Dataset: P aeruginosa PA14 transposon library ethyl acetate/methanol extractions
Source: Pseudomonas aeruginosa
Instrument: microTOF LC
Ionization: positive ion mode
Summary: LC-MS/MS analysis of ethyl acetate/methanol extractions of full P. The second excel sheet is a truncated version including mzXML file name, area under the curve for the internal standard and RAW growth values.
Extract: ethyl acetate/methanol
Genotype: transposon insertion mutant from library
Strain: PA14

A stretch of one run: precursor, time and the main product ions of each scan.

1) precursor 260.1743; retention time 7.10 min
146.061=56% / 147.069=62% / 158.114=13% / 161.053=16% / 172.079=19% / 175.063=100% / 175.165=14% / 176.060=16% / 177.068=18% / 186.051=32% / 187.051=12% / 188.078=32% / 189.098=14% / 217.989=15% / 228.127=17% / 242.151=15% / 244.159=14% / 258.152=22%

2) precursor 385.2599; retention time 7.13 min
102.013=27% / 118.972=8% / 160.995=73% / 161.994=2% / 162.991=3% / 231.098=4% / 273.121=100% / 274.122=15% / 275.116=8%

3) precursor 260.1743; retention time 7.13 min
105.032=8% / 132.045=6% / 145.074=8% / 146.062=8% / 147.069=17% / 163.057=6% / 172.076=8% / 174.054=7% / 175.064=100% / 176.069=9% / 186.055=12% / 187.062=7% / 187.897=4% / 188.069=7% / 200.114=10% / 202.085=12% / 215.128=6% / 237.090=6% / 244.099=8% / 258.158=18%

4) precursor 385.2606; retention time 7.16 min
102.014=24% / 118.976=6% / 160.997=61% / 161.997=3% / 162.993=4% / 273.123=100% / 274.126=10% / 275.119=6%

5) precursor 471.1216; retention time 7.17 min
116.056=7% / 136.105=4% / 172.115=21% / 173.127=4% / 174.123=3% / 185.107=3% / 208.083=3% / 241.153=4% / 270.251=2% / 276.151=3% / 284.013=2% / 286.041=4% / 311.289=5% / 312.291=4% / 324.276=3% / 352.361=3% / 368.344=5% / 369.360=3% / 455.412=2% / 468.446=6% / 469.270=4% / 469.388=100%

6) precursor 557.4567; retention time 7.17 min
175.062=86% / 221.136=81% / 273.119=72% / 288.207=81% / 294.189=75% / 302.180=100% / 302.302=92% / 306.204=97% / 344.355=56% / 474.238=56% / 553.431=64% / 554.418=75% / 554.552=81% / 555.442=53%

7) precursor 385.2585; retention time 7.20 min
102.011=31% / 119.972=4% / 126.036=4% / 160.994=50% / 162.993=8% / 201.932=4% / 272.876=4% / 273.121=100% / 274.123=14% / 275.116=7% / 276.133=5% / 286.229=3% / 382.283=12% / 383.277=6%

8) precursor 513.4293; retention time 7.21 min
85.995=65% / 123.113=58% / 172.113=35% / 174.122=40% / 179.119=44% / 201.156=67% / 217.153=49% / 258.149=45% / 270.250=45% / 286.185=51% / 293.128=45% / 357.258=35% / 425.332=38% / 428.057=35% / 469.390=40% / 471.112=71% / 491.718=47% / 497.402=38% / 511.390=100%

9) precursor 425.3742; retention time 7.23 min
169.111=3% / 199.160=2% / 202.148=3% / 233.112=2% / 247.196=3% / 289.830=2% / 290.221=3% / 365.253=4% / 366.240=2% / 375.246=2% / 377.264=3% / 379.247=4% / 389.281=3% / 391.258=3% / 393.278=5% / 407.289=17% / 408.288=3% / 423.326=100%

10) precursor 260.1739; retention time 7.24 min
146.061=35% / 147.065=11% / 159.069=7% / 160.076=7% / 172.075=8% / 174.054=10% / 175.061=100% / 176.069=45% / 186.058=11% / 188.071=27% / 189.072=11%

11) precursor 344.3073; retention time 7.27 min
107.074=9% / 122.096=8% / 174.088=7% / 183.177=9% / 202.131=6% / 216.131=10% / 230.154=33% / 231.170=9% / 244.180=9% / 245.194=8% / 246.191=5% / 261.818=6% / 287.221=5% / 288.227=6% / 314.243=22% / 328.265=100% / 329.273=62% / 330.271=25% / 340.402=5% / 341.308=5% / 342.228=18% / 342.308=12%

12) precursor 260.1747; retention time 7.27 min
144.078=18% / 146.059=45% / 147.069=57% / 159.070=13% / 174.054=19% / 175.065=100% / 183.065=14% / 186.049=15% / 187.062=24% / 188.075=19% / 200.079=22% / 202.085=25% / 215.129=16% / 257.055=14% / 257.310=16% / 258.145=17%

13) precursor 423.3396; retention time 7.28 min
186.105=38% / 376.325=31% / 377.240=42% / 394.278=30% / 398.161=39% / 407.288=100% / 408.298=38% / 421.214=48% / 421.371=30%

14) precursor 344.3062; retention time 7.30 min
148.123=21% / 174.096=22% / 225.106=25% / 230.154=21% / 240.232=24% / 273.179=24% / 312.222=18% / 315.248=29% / 328.261=100% / 329.269=56% / 330.271=20% / 333.732=33% / 341.396=21% / 342.239=21% / 342.405=19%

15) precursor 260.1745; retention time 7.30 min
105.039=16% / 135.103=11% / 146.067=16% / 147.070=44% / 158.063=15% / 160.076=24% / 162.050=12% / 175.062=100% / 176.066=17% / 177.069=11% / 184.205=20% / 186.056=25% / 188.066=11% / 189.090=13%

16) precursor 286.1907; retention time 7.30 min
120.083=10% / 146.060=19% / 147.070=8% / 154.069=12% / 158.059=11% / 160.076=15% / 170.066=13% / 172.075=8% / 175.061=46% / 184.075=14% / 186.056=100% / 187.054=11% / 188.069=47% / 198.100=12% / 200.089=8% / 201.108=9% / 202.095=17% / 203.084=10% / 242.133=13% / 272.203=18% / 284.302=13%

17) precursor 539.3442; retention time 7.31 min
109.101=5% / 187.150=3% / 240.163=3% / 364.171=4% / 407.255=8% / 441.210=13% / 442.227=5% / 464.405=4% / 467.390=5% / 497.275=100% / 498.287=16% / 499.287=8% / 536.629=4% / 537.388=2%

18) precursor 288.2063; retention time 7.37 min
134.061=8% / 146.062=16% / 158.062=15% / 162.051=21% / 174.044=9% / 175.063=37% / 183.083=7% / 186.058=63% / 187.058=10% / 188.058=8% / 189.082=11% / 197.089=12% / 200.075=14% / 201.073=7% / 211.101=10% / 274.226=8% / 275.156=8% / 284.163=10% / 286.182=100%

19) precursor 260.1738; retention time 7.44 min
146.068=11% / 147.071=21% / 159.071=8% / 175.066=43% / 176.065=16% / 188.085=6% / 200.062=9% / 212.131=10% / 244.172=8% / 248.142=10% / 260.170=100%

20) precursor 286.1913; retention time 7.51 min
158.066=31% / 160.076=33% / 170.099=51% / 172.075=49% / 175.065=92% / 186.056=76% / 188.070=100% / 200.070=37% / 202.078=21% / 210.091=35% / 240.232=41% / 259.143=36% / 283.142=37% / 284.329=76%

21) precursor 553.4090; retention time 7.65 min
191.173=3% / 263.198=5% / 286.175=5% / 298.335=4% / 313.180=100% / 314.183=9% / 409.806=4% / 550.645=11% / 551.635=12%

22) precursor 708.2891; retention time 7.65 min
237.100=5% / 299.024=19% / 318.049=7% / 333.068=23% / 335.026=5% / 363.065=9% / 383.088=7% / 399.077=5% / 400.083=6% / 401.087=6% / 415.119=10% / 423.021=7% / 433.112=10% / 533.217=5% / 635.166=5% / 637.171=7% / 651.206=20% / 667.240=100% / 668.246=27% / 668.734=6% / 669.237=38% / 670.234=8%

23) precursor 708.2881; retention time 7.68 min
260.170=13% / 279.101=12% / 300.032=8% / 315.019=9% / 316.073=8% / 335.045=9% / 401.103=9% / 413.089=10% / 417.130=10% / 447.041=10% / 470.992=17% / 481.103=9% / 611.181=11% / 651.209=22% / 652.196=11% / 653.193=20% / 667.229=100% / 668.243=28% / 669.234=43% / 671.207=9% / 687.259=10% / 705.470=9%

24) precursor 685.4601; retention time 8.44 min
158.968=100% / 243.939=51% / 356.064=43% / 440.225=72% / 553.311=43% / 683.430=53%

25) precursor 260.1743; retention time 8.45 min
159.069=10% / 160.067=18% / 172.082=13% / 175.065=100% / 176.072=27% / 188.071=35% / 189.080=17% / 257.298=18% / 258.137=13% / 258.291=17%

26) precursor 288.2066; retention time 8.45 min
130.067=26% / 142.133=28% / 146.058=34% / 147.069=20% / 158.057=21% / 159.069=76% / 175.057=77% / 184.074=52% / 185.079=15% / 186.058=59% / 187.047=28% / 188.065=41% / 189.089=15% / 198.090=19% / 200.068=20% / 202.078=32% / 272.169=17% / 276.158=16% / 286.182=100%

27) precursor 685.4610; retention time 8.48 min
105.065=35% / 108.955=29% / 226.954=24% / 327.069=23% / 357.137=23% / 362.032=22% / 363.161=23% / 383.140=22% / 439.191=38% / 440.207=25% / 441.191=25% / 495.261=54% / 496.258=100% / 497.272=57% / 511.328=26% / 552.324=48% / 553.327=67% / 609.384=28% / 645.420=41% / 659.157=24% / 666.459=27% / 667.463=26%

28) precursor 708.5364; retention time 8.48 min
266.282=6% / 308.112=4% / 326.274=4% / 363.166=4% / 383.136=7% / 384.142=12% / 439.201=57% / 440.203=20% / 459.198=5% / 495.263=99% / 496.259=33% / 497.263=9% / 551.325=64% / 552.323=18% / 553.334=11% / 607.388=100% / 608.394=29% / 609.392=10% / 663.453=31% / 664.459=13% / 665.449=6% / 687.438=4%

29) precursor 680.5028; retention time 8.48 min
251.045=6% / 307.128=6% / 364.169=4% / 383.138=13% / 384.144=13% / 439.200=60% / 440.209=14% / 441.197=4% / 472.903=4% / 495.266=100% / 496.267=28% / 497.269=7% / 497.773=4% / 551.327=88% / 552.325=30% / 607.389=75% / 608.388=27% / 609.403=5% / 663.449=35% / 664.459=13% / 665.467=7% / 673.835=4%

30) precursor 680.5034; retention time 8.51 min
307.113=5% / 327.091=4% / 363.176=5% / 383.140=19% / 384.142=4% / 385.417=3% / 439.202=45% / 440.204=15% / 441.185=2% / 495.265=100% / 496.269=26% / 497.274=5% / 508.019=3% / 551.326=75% / 552.332=32% / 553.341=7% / 607.389=58% / 608.397=20% / 609.394=9% / 663.450=30% / 664.454=12% / 665.462=2%
